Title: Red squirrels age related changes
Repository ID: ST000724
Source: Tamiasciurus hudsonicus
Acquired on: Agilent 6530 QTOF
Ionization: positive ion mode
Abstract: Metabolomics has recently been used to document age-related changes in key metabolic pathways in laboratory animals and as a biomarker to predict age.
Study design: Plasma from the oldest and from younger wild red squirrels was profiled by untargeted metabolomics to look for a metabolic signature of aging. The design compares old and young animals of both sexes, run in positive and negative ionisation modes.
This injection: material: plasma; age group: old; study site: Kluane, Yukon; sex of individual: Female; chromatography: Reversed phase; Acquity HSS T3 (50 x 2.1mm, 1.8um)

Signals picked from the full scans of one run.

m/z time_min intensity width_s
201.186 16.95 5.2e3 5
348.275 16.96 4.0e3 5
263.199 16.96 3.5e3 4
285.183 16.96 3.1e3 6
295.227 16.96 8.3e3 5
185.103 16.96 4.3e3 10
552.330 16.96 3.8e3 6
369.201 16.96 3.7e3 4
389.227 16.96 3.7e3 4
317.212 16.97 3.2e3 6
367.180 17.02 4.1e3 6
405.225 17.02 4.0e3 12
195.138 17.04 3.7e3 11
313.184 17.05 3.3e3 6
259.131 17.06 3.8e3 5
237.147 17.06 3.1e3 7
162.625 17.07 6.9e3 5
174.131 17.07 4.6e3 5
584.355 17.07 3.2e3 6
324.244 17.08 1.2e4 5
319.226 17.08 7.1e3 5
301.216 17.08 5.5e3 5
351.214 17.09 4.0e3 17
350.988 17.10 2.9e3 8
267.157 17.11 8.8e3 5
143.960 17.11 7.1e3 37
225.147 17.11 9.2e3 14
235.138 17.12 3.2e3 6
289.143 17.13 4.6e3 4
235.134 17.13 2.9e3 5
249.149 17.14 4.3e3 21
223.167 17.17 1.0e4 5
201.185 17.17 5.8e3 6
183.174 17.17 3.1e3 6
274.275 17.19 8.4e3 5
211.134 17.19 8.3e3 5
229.144 17.20 7.4e3 5
155.071 17.20 7.3e3 5
345.170 17.20 4.3e3 4
584.359 17.21 3.6e3 5
275.128 17.21 3.4e3 4
259.097 17.21 3.0e3 4
369.208 17.22 3.4e3 6
143.960 17.23 7.6e3 21
295.226 17.23 6.7e3 8
195.138 17.23 3.5e3 6
239.163 17.25 3.5e3 4
276.199 17.26 1.4e4 5
207.136 17.29 4.0e3 7
185.151 17.29 3.1e3 8
193.124 17.30 3.3e3 7
139.966 17.31 3.1e3 112
508.267 17.31 3.0e3 6
143.992 17.33 2.9e3 9
311.213 17.34 3.5e3 4
351.215 17.35 4.3e3 14
550.315 17.36 1.1e4 5
349.203 17.36 4.1e3 7
371.186 17.36 3.3e3 6
227.164 17.36 3.1e3 6
213.150 17.37 3.8e3 8
335.194 17.38 3.2e3 3
247.133 17.38 2.9e3 4
345.169 17.41 1.3e4 5
253.146 17.43 3.7e3 4
301.214 17.45 1.3e4 3
319.226 17.45 5.6e3 6
168.983 17.45 3.0e3 220
359.220 17.46 1.8e4 6
311.187 17.47 1.6e4 5
183.174 17.47 4.2e3 5
333.169 17.48 2.1e4 5
223.167 17.48 1.4e4 5
230.248 17.48 6.6e3 6
201.185 17.48 5.1e3 5
550.315 17.49 1.2e4 8
477.212 17.49 3.2e3 5
273.106 17.50 3.1e3 5
143.962 17.53 7.1e3 15
217.086 17.53 5.3e3 5
158.055 17.54 1.4e4 6
149.060 17.54 1.1e4 6
234.590 17.54 5.4e3 5
279.056 17.54 5.3e3 6
551.318 17.54 3.9e3 9
211.168 17.56 4.1e3 4
193.123 17.56 3.2e3 6
317.208 17.56 7.3e3 5
357.205 17.56 4.3e3 5
225.151 17.58 3.1e3 7
277.180 17.59 3.3e3 6
290.269 17.61 1.1e4 5
274.275 17.62 3.4e3 6
373.204 17.63 3.2e3 6
390.285 17.64 5.4e3 5
255.159 17.66 3.7e3 7
334.296 17.66 3.5e3 4
293.206 17.70 3.0e3 9
550.315 17.71 8.3e3 5
237.149 17.71 3.4e3 18
251.163 17.72 1.2e4 11
172.170 17.72 9.9e3 5
249.182 17.73 5.4e3 5
287.160 17.75 3.0e3 4
143.959 17.76 7.3e3 4
281.173 17.76 3.6e3 27
552.331 17.79 4.1e3 7
273.147 17.80 9.4e3 3
315.196 17.81 3.1e3 6
449.216 17.82 1.5e4 5
344.279 17.83 7.9e3 5
143.960 17.84 6.9e3 11
295.193 17.84 5.3e3 6
375.216 17.84 3.4e3 7
335.221 17.85 4.7e3 17
317.205 17.86 7.4e3 5
357.205 17.87 9.8e3 8
389.229 17.88 3.5e3 4
230.248 17.89 7.9e3 6
389.225 17.89 3.3e3 4
294.635 17.94 9.5e3 5
293.207 17.94 3.3e3 8
572.297 17.95 6.9e3 5
373.203 17.95 6.1e3 6
333.205 17.96 3.4e3 7
291.157 17.97 1.5e4 5
269.176 17.97 6.2e3 6
347.218 17.97 3.9e3 5
405.255 17.98 6.2e3 2
434.249 17.99 2.9e3 6
221.151 18.00 3.8e3 7
529.314 18.02 1.3e4 4
403.214 18.02 3.4e3 14
814.836 18.04 1.9e4 6
519.331 18.04 7.7e3 5
820.830 18.04 7.6e3 5
409.257 18.04 6.1e3 5
293.208 18.04 3.7e3 3
820.580 18.05 6.6e3 6
824.821 18.05 6.1e3 6
824.572 18.05 6.1e3 5
479.337 18.05 4.9e3 5
820.331 18.05 4.0e3 5
824.322 18.05 3.5e3 5
828.313 18.05 3.0e3 5
828.563 18.05 2.9e3 6
356.281 18.06 2.0e4 5
368.280 18.06 4.2e3 4
568.325 18.06 3.1e3 6
405.227 18.07 4.7e3 11
421.223 18.08 3.2e3 7
294.635 18.09 9.8e3 5
572.297 18.09 9.1e3 5
280.188 18.10 3.7e3 6
302.621 18.11 3.0e3 5
351.216 18.11 5.9e3 16
231.136 18.11 4.1e3 8
344.280 18.13 4.7e3 5
267.161 18.14 5.2e3 5
195.105 18.16 4.3e3 16
333.209 18.16 4.2e3 5
357.205 18.16 9.6e3 7
295.642 18.16 5.0e3 6
235.135 18.16 4.5e3 4
574.312 18.16 3.7e3 12
309.204 18.17 5.0e3 6
574.317 18.17 3.5e3 6
274.181 18.21 9.2e3 6
128.988 18.21 6.4e3 445
123.004 18.23 3.0e3 185
435.236 18.25 3.7e3 6
297.186 18.26 4.4e3 5
225.148 18.26 5.4e3 6
143.962 18.27 8.1e3 36
140.994 18.29 3.0e3 9
271.132 18.30 3.2e3 6
155.143 18.31 4.9e3 5
215.165 18.31 3.4e3 5
237.149 18.31 8.4e3 5
289.143 18.32 1.6e4 5
235.134 18.32 1.3e4 6
149.060 18.32 5.5e3 5
267.163 18.32 3.7e3 6
199.169 18.33 5.0e3 6
111.117 18.33 5.0e3 5
249.151 18.33 3.7e3 10
387.215 18.34 6.4e3 5
240.165 18.35 3.5e3 5
301.217 18.36 1.2e4 5
333.241 18.36 7.5e3 5
319.227 18.36 4.4e3 9
418.264 18.36 3.8e3 5
207.136 18.37 3.5e3 6
281.175 18.37 3.0e3 22
519.331 18.38 4.1e3 5
497.348 18.38 3.4e3 5
381.226 18.43 1.0e4 8
195.108 18.43 3.0e3 2
110.009 18.44 4.7e3 592
140.993 18.44 3.1e3 13
